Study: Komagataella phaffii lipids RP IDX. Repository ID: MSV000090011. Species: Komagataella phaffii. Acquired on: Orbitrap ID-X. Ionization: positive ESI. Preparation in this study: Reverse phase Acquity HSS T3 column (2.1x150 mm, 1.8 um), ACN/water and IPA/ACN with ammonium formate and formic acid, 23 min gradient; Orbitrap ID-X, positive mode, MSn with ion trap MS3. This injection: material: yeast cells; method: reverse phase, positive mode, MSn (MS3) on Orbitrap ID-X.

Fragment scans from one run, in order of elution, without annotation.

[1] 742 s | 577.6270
(95.1210 | 100)
(109.0970 | 66)
(121.1510 | 50)
(81.0210 | 44)
(96.9970 | 40)
(85.0960 | 40)
(135.1260 | 25)
(123.0730 | 20)
(137.1150 | 16)
(149.1200 | 15)
(93.0540 | 15)
(106.9981 | 15)
(111.0810 | 12)
(151.1441 | 7)

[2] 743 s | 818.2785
(355.1370 | 100)
(359.0301 | 39)
(429.0201 | 38)
(299.0010 | 34)
(371.0530 | 32)
(281.0230 | 25)
(285.0180 | 20)
(502.9690 | 18)
(340.9990 | 15)
(415.0240 | 12)
(149.0530 | 11)
(445.0620 | 11)
(352.8210 | 6)
(410.7360 | 6)

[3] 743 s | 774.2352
(604.5400 | 100)
(357.1230 | 80)
(373.0320 | 60)
(445.1971 | 48)
(355.2141 | 47)
(447.0890 | 47)
(431.0041 | 41)
(371.0660 | 40)
(371.9910 | 38)
(369.0821 | 36)
(517.1280 | 30)
(341.1291 | 30)
(356.1100 | 28)
(739.1600 | 28)

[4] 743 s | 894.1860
(595.0660 | 100)
(149.1140 | 64)
(221.1381 | 59)
(298.9680 | 58)
(683.1160 | 58)
(669.0020 | 54)
(461.0571 | 40)
(771.0910 | 38)
(609.0960 | 37)
(548.9971 | 37)
(401.0060 | 36)
(354.9050 | 34)
(166.9930 | 34)
(475.0511 | 30)

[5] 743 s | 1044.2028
(728.9820 | 100)
(594.8831 | 76)
(221.0890 | 67)
(817.0360 | 55)
(743.1100 | 54)
(905.1801 | 54)
(461.1800 | 51)
(608.9271 | 43)
(817.4481 | 37)
(148.9790 | 36)
(790.6750 | 27)
(831.1320 | 27)
(354.8990 | 25)
(239.1790 | 23)

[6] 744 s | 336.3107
(151.0531 | 100)
(89.0800 | 35)
(174.9171 | 17)
(319.0601 | 15)
(113.0480 | 10)
(85.0330 | 9)
(318.0550 | 8)
(212.2720 | 8)
(171.1960 | 7)
(272.9400 | 5)

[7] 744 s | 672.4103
(105.1100 | 100)
(133.0780 | 92)
(551.3600 | 70)
(655.3060 | 67)
(176.9930 | 46)
(89.1220 | 31)
(447.0900 | 25)
(211.1001 | 22)
(225.1471 | 21)
(372.0200 | 20)
(459.2050 | 20)
(283.2510 | 18)
(550.0920 | 16)
(226.9850 | 15)

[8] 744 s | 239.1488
(89.0860 | 100)
(133.0480 | 65)
(177.0771 | 25)
(120.9880 | 20)
(151.0291 | 17)
(163.1151 | 15)
(195.1970 | 13)
(153.0450 | 9)
(179.1740 | 9)
(87.0080 | 7)

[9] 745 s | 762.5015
(577.5000 | 100)
(184.1300 | 93)
(441.2061 | 42)
(484.2001 | 23)
(185.8601 | 18)
(719.6130 | 18)
(226.9661 | 15)
(430.8370 | 14)
(185.2000 | 13)
(327.1601 | 12)
(167.9460 | 12)
(374.3320 | 10)
(301.2410 | 10)
(506.2730 | 10)

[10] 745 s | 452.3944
(239.1580 | 100)
(133.0901 | 39)
(89.0850 | 33)
(226.9780 | 24)
(435.5240 | 14)
(270.8240 | 9)
(71.0721 | 8)
(329.1720 | 8)
(233.0480 | 8)
(243.2370 | 7)
(227.2840 | 7)
(359.3641 | 6)
(239.7750 | 6)
(227.8760 | 6)

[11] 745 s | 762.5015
(506.3370 | 100)
(441.2010 | 68)
(719.5001 | 54)
(577.5140 | 50)
(480.3040 | 33)
(415.2270 | 27)
(577.9551 | 12)
(718.6230 | 10)
(720.5131 | 9)
(507.2420 | 9)
(327.2500 | 8)
(442.1850 | 7)
(463.1981 | 6)
(626.7220 | 6)

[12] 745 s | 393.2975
(195.1030 | 100)
(88.9950 | 21)
(377.3190 | 20)
(133.0310 | 17)
(150.9870 | 5)
(177.0000 | 4)
(107.0850 | 4)

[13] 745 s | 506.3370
(167.9810 | 100)
(463.1980 | 80)
(226.0900 | 38)
(464.1991 | 31)
(124.9631 | 28)
(327.1960 | 12)
(199.1331 | 11)
(432.4710 | 7)
(183.0140 | 6)
(227.2000 | 4)
(282.7790 | 3)

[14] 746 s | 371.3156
(129.0060 | 100)
(147.0211 | 60)
(111.0501 | 35)
(101.0201 | 24)
(71.0371 | 9)
(354.9221 | 9)
(73.0690 | 5)
(241.2641 | 5)
(238.1880 | 3)

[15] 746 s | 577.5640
(95.0801 | 100)
(109.0980 | 76)
(83.0420 | 71)
(81.0410 | 70)
(97.0740 | 63)
(135.1001 | 41)
(111.0640 | 39)
(93.0810 | 24)
(123.0971 | 21)
(121.1420 | 13)
(148.9390 | 10)
(167.1340 | 8)
(98.9671 | 7)
(247.1910 | 7)

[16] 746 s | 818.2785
(355.0310 | 100)
(429.0120 | 46)
(280.9701 | 44)
(298.9111 | 44)
(371.0091 | 40)
(341.1581 | 30)
(503.0330 | 29)
(358.9000 | 29)
(445.1261 | 22)
(414.9371 | 14)
(284.9470 | 12)
(167.0260 | 12)
(149.0780 | 11)
(371.8300 | 10)

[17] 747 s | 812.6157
(627.5400 | 100)
(605.5640 | 62)
(725.6400 | 56)
(744.5640 | 53)
(795.6531 | 35)
(714.6111 | 35)
(721.2580 | 22)
(311.2761 | 20)
(627.1400 | 18)
(625.3691 | 16)
(502.3421 | 16)
(608.9460 | 15)
(592.8270 | 15)
(676.7760 | 15)

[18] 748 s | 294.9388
(90.9901 | 100)
(158.9431 | 54)
(227.0061 | 24)
(222.2281 | 7)
(85.0550 | 6)
(171.9060 | 5)
(59.0010 | 5)
(241.2780 | 5)
(84.0371 | 4)
(185.0780 | 4)
(131.0520 | 3)
(99.0560 | 3)
(221.2260 | 3)
(107.0170 | 3)

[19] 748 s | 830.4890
(762.5540 | 100)
(786.6371 | 12)
(184.1100 | 11)
(762.1700 | 3)
(763.4861 | 3)

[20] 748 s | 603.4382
(372.1340 | 100)
(346.1850 | 98)
(355.0860 | 94)
(299.9021 | 82)
(545.1500 | 70)
(513.4431 | 68)
(371.3200 | 66)
(285.8070 | 65)
(362.8780 | 64)
(297.9820 | 64)
(286.2020 | 59)
(262.7350 | 54)
(371.0120 | 45)
(155.9810 | 43)

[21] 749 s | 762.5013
(577.4761 | 100)
(184.0451 | 60)
(506.2350 | 57)
(441.3150 | 31)
(185.0431 | 27)
(301.1201 | 18)
(719.4570 | 15)
(415.1530 | 15)
(577.8080 | 14)
(484.3271 | 12)
(463.0110 | 12)
(185.9080 | 12)
(463.3710 | 8)
(506.6971 | 7)

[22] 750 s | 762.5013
(506.3370 | 100)
(441.2570 | 58)
(719.5001 | 45)
(577.6030 | 40)
(480.2300 | 22)
(415.1860 | 21)
(463.1201 | 10)
(626.8580 | 10)
(507.1771 | 10)
(720.4611 | 9)
(442.2790 | 8)
(301.1270 | 7)
(694.7830 | 6)
(639.0261 | 5)

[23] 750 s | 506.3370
(167.9660 | 100)
(225.9560 | 46)
(463.2750 | 39)
(124.9720 | 11)
(463.9561 | 10)
(282.1060 | 8)
(150.9711 | 5)
(326.8281 | 5)
(268.1090 | 4)
(462.8640 | 4)

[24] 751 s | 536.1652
(298.9950 | 100)
(281.0251 | 63)
(503.1560 | 37)
(414.9671 | 27)
(519.1880 | 20)
(148.9740 | 17)
(298.2880 | 12)
(344.9330 | 11)
(166.9560 | 10)
(221.0820 | 7)
(415.3060 | 6)
(222.9760 | 4)
(503.8931 | 4)
(282.9931 | 4)

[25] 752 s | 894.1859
(594.9770 | 100)
(683.0700 | 60)
(460.9660 | 48)
(149.0750 | 45)
(771.0710 | 43)
(221.0820 | 33)
(474.9691 | 26)
(609.0480 | 24)
(354.9610 | 23)
(281.0630 | 22)
(668.9061 | 22)
(284.9750 | 18)
(166.9800 | 18)
(371.0670 | 17)

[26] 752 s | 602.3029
(354.9571 | 100)
(371.1250 | 87)
(284.9420 | 22)
(299.0070 | 18)
(296.9691 | 12)
(280.9841 | 9)
(355.3110 | 9)
(223.0050 | 5)
(521.3080 | 5)
(525.5990 | 4)
(355.6861 | 4)
(297.2780 | 4)
(261.8680 | 4)
(148.9550 | 3)

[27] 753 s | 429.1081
(73.0471 | 100)
(341.0140 | 57)
(149.0101 | 49)
(325.0180 | 42)
(147.0711 | 26)
(358.9690 | 15)
(74.0160 | 6)
(91.0701 | 6)
(342.0540 | 4)
(207.1280 | 4)
(148.0150 | 3)

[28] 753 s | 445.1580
(73.0571 | 100)
(324.9290 | 38)
(341.1090 | 34)
(148.9671 | 32)
(147.0880 | 13)
(225.0800 | 11)
(207.1060 | 6)
(91.1020 | 5)
(358.9040 | 5)
(340.7480 | 4)
(281.0800 | 4)

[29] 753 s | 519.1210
(281.0020 | 100)
(149.0200 | 41)
(73.0130 | 35)
(326.9020 | 22)
(299.0390 | 16)
(342.0360 | 14)
(299.3690 | 13)
(344.8650 | 10)
(300.1300 | 7)
(146.9431 | 7)
(282.8650 | 6)
(341.1200 | 6)
(208.9900 | 5)
(327.2200 | 4)

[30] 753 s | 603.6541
(81.0750 | 100)
(83.1050 | 71)
(121.0991 | 61)
(97.1210 | 49)
(135.0570 | 37)
(109.0690 | 37)
(107.0841 | 24)
(93.0150 | 20)
(149.1350 | 18)
(111.0840 | 15)
(123.0620 | 12)
(79.0630 | 8)
(165.1461 | 8)
(177.1490 | 7)
